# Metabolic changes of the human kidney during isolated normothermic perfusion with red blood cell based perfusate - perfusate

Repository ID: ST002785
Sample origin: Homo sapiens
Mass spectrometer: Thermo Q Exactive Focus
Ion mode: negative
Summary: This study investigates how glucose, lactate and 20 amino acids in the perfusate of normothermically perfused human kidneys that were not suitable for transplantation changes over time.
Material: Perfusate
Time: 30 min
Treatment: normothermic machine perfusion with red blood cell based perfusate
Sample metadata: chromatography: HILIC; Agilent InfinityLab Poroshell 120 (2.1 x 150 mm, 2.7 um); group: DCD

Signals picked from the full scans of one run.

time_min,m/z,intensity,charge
12.28,408.866,1.4e5,-
12.28,174.908,1.1e5,-
12.28,194.946,1.1e5,-
12.28,481.988,8.0e4,-
12.28,311.893,9.5e4,-
12.28,111.000,6.2e4,-
12.28,221.104,4.3e4,-
12.29,158.995,2.6e5,-
12.29,258.918,7.2e4,-
12.29,287.397,6.2e4,-
12.29,427.836,4.5e4,-
12.30,115.007,2.9e5,-
12.30,172.958,7.2e4,-
12.30,95.986,5.7e4,-
12.30,205.160,5.3e4,-
12.30,143.035,3.8e4,-
12.30,213.916,2.3e5,-
12.30,175.021,1.9e5,-
12.30,125.900,6.5e4,-
12.30,119.000,4.3e4,-
12.30,212.829,3.8e4,-
12.31,140.012,8.6e4,-
12.31,136.991,5.0e4,-
12.31,111.020,4.4e4,-
12.31,154.966,4.0e4,-
12.31,160.968,6.2e4,-
12.31,385.058,3.7e4,-
12.32,144.111,6.6e4,-
12.32,115.007,2.9e5,-
12.32,174.892,2.4e5,-
12.32,116.960,1.0e5,-
12.32,446.074,6.8e4,-
12.32,662.732,4.2e4,-
12.33,144.975,6.6e4,-
12.33,157.044,6.1e4,-
12.33,209.030,5.9e4,-
12.33,586.822,2.1e5,-
12.33,264.961,5.7e4,-
12.33,157.087,5.3e4,-
12.33,450.813,5.1e4,-
12.33,196.895,5.0e4,-
12.34,140.012,8.8e4,-
12.34,624.777,7.5e4,-
12.34,103.004,7.5e4,-
12.34,207.014,6.7e4,-
12.34,234.895,2.1e5,-
12.34,220.887,5.7e4,-
12.34,762.783,5.0e4,-
12.34,411.862,4.6e4,-
12.34,521.981,4.2e4,-
12.34,221.066,3.7e4,-
12.34,116.978,3.2e4,-
12.35,330.882,1.1e5,-
12.35,149.009,8.6e4,-
12.35,236.919,6.6e4,-
12.35,343.820,4.8e4,-
12.36,332.871,2.0e5,-
12.36,203.415,7.5e4,-
12.36,394.872,5.9e4,-
12.36,344.319,5.7e4,-
12.36,334.851,3.7e4,-
12.36,151.040,3.3e4,-
12.36,111.009,1.7e5,-
12.36,144.975,1.6e5,-
12.36,412.857,9.9e4,-
12.36,646.759,6.6e4,-
12.36,668.740,4.4e4,-
12.36,234.379,3.7e4,-
12.36,318.922,3.2e4,-
12.37,205.035,1.5e5,-
12.37,190.035,6.7e4,-
12.37,214.940,5.1e4,-
12.37,280.908,3.4e4,-
12.37,174.900,1.2e5,-
12.37,157.050,1.2e5,-
12.37,252.905,1.0e5,-
12.37,253.217,4.6e4,-
12.37,83.033,4.5e4,-
12.37,143.035,4.0e4,-
12.37,79.966,3.1e4,-
12.38,161.045,2.6e5,-
12.38,392.892,1.8e5,-
12.38,115.040,1.3e5,-
12.38,315.041,1.3e5,-
12.38,608.804,1.2e5,-
12.38,280.900,8.7e4,-
12.38,76.979,7.0e4,-
12.38,191.056,6.2e4,-
12.38,241.012,6.2e4,-
12.38,376.964,5.2e4,-
12.38,659.987,5.1e4,-
12.38,140.986,5.1e4,-
12.38,122.033,4.6e4,-
12.38,205.071,4.5e4,-
12.38,156.012,4.0e4,-
12.38,122.025,3.6e4,-
12.38,290.107,3.2e4,-
12.38,570.849,2.5e5,-
12.38,274.887,2.2e5,-
12.38,162.041,1.5e5,-
12.38,296.895,1.4e5,-
12.38,163.024,1.2e5,-
12.38,630.786,1.0e5,-
12.38,652.767,9.6e4,-
12.38,530.817,9.4e4,-
12.38,336.971,8.6e4,-
12.38,466.059,8.2e4,-
12.38,189.077,7.3e4,-
12.38,434.839,6.8e4,-
12.38,134.865,5.4e4,-
12.38,582.002,5.2e4,-
12.39,158.046,8.1e4,-
12.39,132.030,6.8e4,-
12.39,139.081,4.8e4,-
12.39,290.861,4.4e4,-
12.39,528.828,4.3e4,-
12.39,175.022,1.9e5,-
12.39,204.913,1.2e5,-
12.39,135.030,5.6e4,-
12.39,287.397,5.4e4,-
12.39,156.893,5.0e4,-
12.39,526.080,3.6e4,-
12.40,296.913,2.6e5,-
12.40,318.877,1.5e5,-
12.40,378.898,1.2e5,-
12.40,466.014,1.2e5,1
12.40,165.040,1.2e5,-
12.40,414.874,1.1e5,-
12.40,186.077,8.2e4,-
12.40,474.896,7.6e4,-
12.40,280.985,5.4e4,-
12.40,378.917,5.0e4,-
12.40,222.935,3.5e4,-
12.40,220.945,2.7e5,-
12.40,454.823,8.1e4,-
12.40,681.969,5.4e4,-
12.40,178.934,5.0e4,-
12.40,173.072,4.8e4,-
12.40,314.889,4.6e4,-
12.41,135.045,4.7e4,-
12.41,274.961,4.1e4,-
12.42,240.973,1.1e5,-
12.42,82.003,8.4e4,-
12.42,134.973,8.1e4,-
12.42,168.050,7.6e4,-
12.42,147.947,4.7e4,-
12.42,486.021,4.3e4,-
12.42,202.916,4.2e4,-
12.42,458.922,2.9e5,-
12.42,398.901,2.9e5,-
12.42,128.035,1.6e5,-
12.42,286.916,1.0e5,-
12.42,356.890,9.8e4,-
12.42,400.880,7.7e4,-
12.43,514.844,2.7e5,-
12.43,592.831,2.0e5,-
12.43,198.982,5.9e4,-
12.43,368.920,5.0e4,-
12.43,274.916,1.8e5,-
12.43,302.948,1.3e5,-
12.43,322.995,7.1e4,-
12.43,76.979,7.0e4,-
12.43,340.859,5.9e4,-
12.43,734.768,5.0e4,-
12.44,82.003,1.1e5,-
12.44,240.992,1.0e5,-
12.44,194.410,5.5e4,-
12.44,137.036,5.4e4,-
12.44,117.056,4.2e4,-
12.44,188.059,4.2e4,-
12.44,293.927,3.7e4,-
12.44,496.878,3.6e4,-
12.44,180.952,7.2e4,-
12.44,177.983,6.0e4,-
12.44,139.081,5.0e4,-
12.44,119.070,4.9e4,-
12.44,213.186,4.3e4,-
12.45,422.862,4.7e4,-
12.46,264.953,5.7e4,-
12.46,384.950,7.7e4,-
12.46,157.005,6.7e4,-
12.46,144.111,5.8e4,-
12.47,242.944,2.1e5,-
12.47,395.888,1.3e5,-
12.47,508.964,9.7e4,-
12.47,162.978,7.4e4,-
12.47,418.870,7.3e4,-
12.47,536.825,6.9e4,-
12.47,502.885,6.0e4,-
12.47,435.845,4.5e4,-
12.47,118.969,3.2e4,-
12.48,426.961,1.5e5,-
12.48,596.846,8.2e4,-
12.48,392.043,4.1e4,-
12.48,418.894,4.0e4,-
12.48,344.958,2.7e5,-
12.48,154.062,2.1e5,-
12.48,417.870,1.1e5,-
12.48,322.000,9.4e4,-
12.48,221.105,6.4e4,-
12.48,466.059,5.5e4,-
12.48,224.165,4.6e4,-
12.48,136.991,4.5e4,-
12.48,116.035,4.4e4,-
12.48,466.954,4.3e4,-
12.48,428.932,3.9e4,-
12.49,140.978,1.0e5,-
12.49,540.925,9.4e4,-
12.49,424.853,8.1e4,-
12.49,131.072,6.2e4,-
12.49,253.217,5.5e4,-
12.49,354.925,3.6e4,-
12.49,141.053,1.3e5,-
12.49,162.978,7.9e4,-
12.49,281.249,7.5e4,-
12.49,618.827,5.4e4,-
12.49,452.080,4.9e4,-
12.50,82.003,1.3e5,-
12.50,116.972,1.1e5,-
12.50,192.911,6.6e4,-
12.50,183.005,5.4e4,-
12.50,614.812,2.3e5,-
12.50,451.889,1.3e5,-
12.50,492.891,1.1e5,-
12.50,522.831,8.9e4,-
12.50,219.175,6.9e4,-
12.50,317.976,6.1e4,-
12.50,97.027,5.7e4,-
12.50,590.967,5.2e4,-
12.50,119.001,5.0e4,-
12.50,279.067,4.6e4,-
12.50,131.035,3.9e4,-
12.50,98.980,3.2e4,-
12.51,480.904,1.7e5,-
12.51,103.040,1.4e5,-
12.51,149.072,9.1e4,-
12.51,494.970,8.5e4,-
12.51,396.971,8.0e4,-
12.51,254.897,5.9e4,-
12.51,139.804,4.8e4,-
12.51,681.968,4.3e4,-
12.51,301.927,1.4e5,-
12.51,562.907,1.3e5,-
12.51,420.883,9.4e4,-
12.51,142.066,5.5e4,-
12.52,602.854,2.7e5,-
12.52,356.919,8.8e4,-
12.52,116.072,8.3e4,-
12.52,129.092,6.6e4,-
12.52,306.876,6.0e4,-
12.52,650.917,4.4e4,-
12.52,278.816,4.2e4,-
12.52,80.012,1.7e5,-
12.52,451.087,1.4e5,-
12.52,178.928,1.3e5,-
12.52,485.004,1.1e5,-
12.52,171.027,1.0e5,-
12.52,630.914,7.7e4,-
12.52,499.873,6.9e4,-
12.52,533.091,5.9e4,-
12.52,272.924,5.6e4,-
12.52,119.000,5.5e4,-
12.52,455.013,5.2e4,-
12.53,260.976,1.7e5,-
12.53,442.992,1.4e5,-
12.53,465.933,1.2e5,-
12.53,340.990,5.7e4,-
12.53,143.023,2.0e5,-
12.53,144.024,1.9e5,-
12.53,588.009,1.7e5,-
12.53,282.957,1.2e5,-
12.53,462.880,9.5e4,-
12.53,434.919,7.7e4,-
12.53,157.005,7.5e4,-
12.53,718.794,7.5e4,-
12.53,312.880,7.1e4,-
12.53,407.948,6.7e4,-
12.53,96.985,3.5e4,-
12.54,143.992,1.9e5,-
12.54,248.997,1.7e5,-
12.54,566.027,1.6e5,-
12.54,460.830,8.3e4,-
12.54,138.020,6.7e4,-
12.54,440.899,6.1e4,-
12.54,224.096,6.1e4,-
12.54,311.086,5.0e4,-
12.55,114.934,1.2e5,-
12.55,173.958,1.0e5,-
12.55,159.939,8.8e4,-
12.55,428.932,7.8e4,-
12.55,99.033,3.8e4,-
12.55,95.980,1.3e5,-
12.55,118.927,1.0e5,-
12.55,354.892,6.2e4,-
12.55,137.036,6.2e4,-
12.55,113.993,3.7e4,-
12.56,306.902,1.8e5,-
12.56,568.915,1.6e5,-
12.56,488.891,1.6e5,-
12.56,512.854,1.5e5,-
12.56,684.856,1.4e5,-
12.56,196.865,1.1e5,-
12.56,123.026,9.8e4,-
12.56,250.145,7.6e4,-
12.56,76.970,7.2e4,-
12.56,364.961,7.0e4,-
12.56,452.064,6.8e4,-
12.56,644.907,4.1e4,-
12.56,450.980,2.9e5,-
12.56,628.935,2.8e5,-
12.56,636.794,2.6e5,-
12.56,82.003,1.8e5,-
12.56,427.858,1.8e5,-
12.56,232.979,1.5e5,-
12.56,232.965,1.4e5,-
12.56,331.000,1.2e5,-
12.56,342.895,1.2e5,-
12.56,181.072,9.8e4,-
12.56,553.011,9.7e4,-
12.56,670.011,9.6e4,-
12.56,423.928,9.3e4,-
12.56,380.877,8.0e4,-
12.56,485.026,6.7e4,-
12.56,188.059,5.3e4,-
12.56,123.021,5.3e4,-
12.57,438.849,2.7e5,-
12.57,384.906,2.7e5,-
12.57,486.912,2.6e5,-
12.57,509.022,2.3e5,-
12.57,362.924,2.3e5,-
12.57,570.894,1.1e5,-
12.57,302.928,9.0e4,-
12.57,552.036,8.4e4,-
12.57,157.087,8.0e4,-
12.57,393.918,7.1e4,-
12.57,478.841,7.0e4,-
12.57,396.911,6.0e4,-
12.57,500.874,5.9e4,-
12.57,366.946,5.2e4,-
12.57,576.972,5.0e4,-
12.57,616.069,4.8e4,-
12.57,436.968,3.7e4,-
12.57,258.964,1.9e5,-
12.57,606.953,1.1e5,-
12.57,656.995,1.1e5,-
12.57,151.051,1.1e5,-
12.57,389.031,1.1e5,-
12.57,396.889,1.0e5,-
12.57,614.090,1.0e5,-
12.57,286.908,8.5e4,-
12.57,533.090,7.8e4,-
12.57,287.397,7.7e4,-
12.57,614.985,7.6e4,-
12.57,448.949,6.1e4,-
12.57,475.921,5.3e4,-
12.57,388.877,5.1e4,-
12.57,94.990,3.6e4,-
12.58,115.007,2.6e5,-
12.58,195.906,1.6e5,-
12.58,96.976,1.2e5,-
12.58,147.066,1.1e5,-
12.58,119.070,5.4e4,-
12.58,466.935,4.8e4,-
12.58,346.929,1.6e5,-
12.58,154.947,1.4e5,-
12.58,471.009,9.7e4,-
12.58,192.911,7.9e4,-
12.58,407.948,6.1e4,-
12.58,680.956,5.9e4,-
12.58,307.002,4.5e4,-
12.59,551.032,2.4e5,-
12.59,434.949,2.3e5,-
12.59,470.033,1.6e5,-
12.59,411.991,1.4e5,-
12.59,532.983,1.4e5,-
12.59,265.017,1.2e5,-
12.59,633.034,9.0e4,-
12.59,232.915,8.8e4,-
12.59,658.774,8.7e4,-
12.59,525.954,8.6e4,-
12.59,542.833,7.7e4,-
12.59,142.245,7.7e4,-
12.59,139.805,7.4e4,-
12.59,354.925,6.3e4,-
12.59,444.901,6.2e4,-
12.59,406.888,2.2e5,-
12.59,124.001,1.5e5,-
12.59,516.951,1.4e5,-
12.59,373.010,1.4e5,-
12.59,330.963,1.2e5,-
12.59,140.980,1.1e5,-
12.59,598.954,9.0e4,-
12.59,169.011,8.8e4,-
12.59,157.005,8.5e4,-
12.59,184.994,8.0e4,-
12.59,505.932,7.7e4,-
12.59,362.898,7.7e4,-
12.59,368.911,6.7e4,-
12.59,384.931,6.5e4,-
12.59,526.903,5.1e4,-
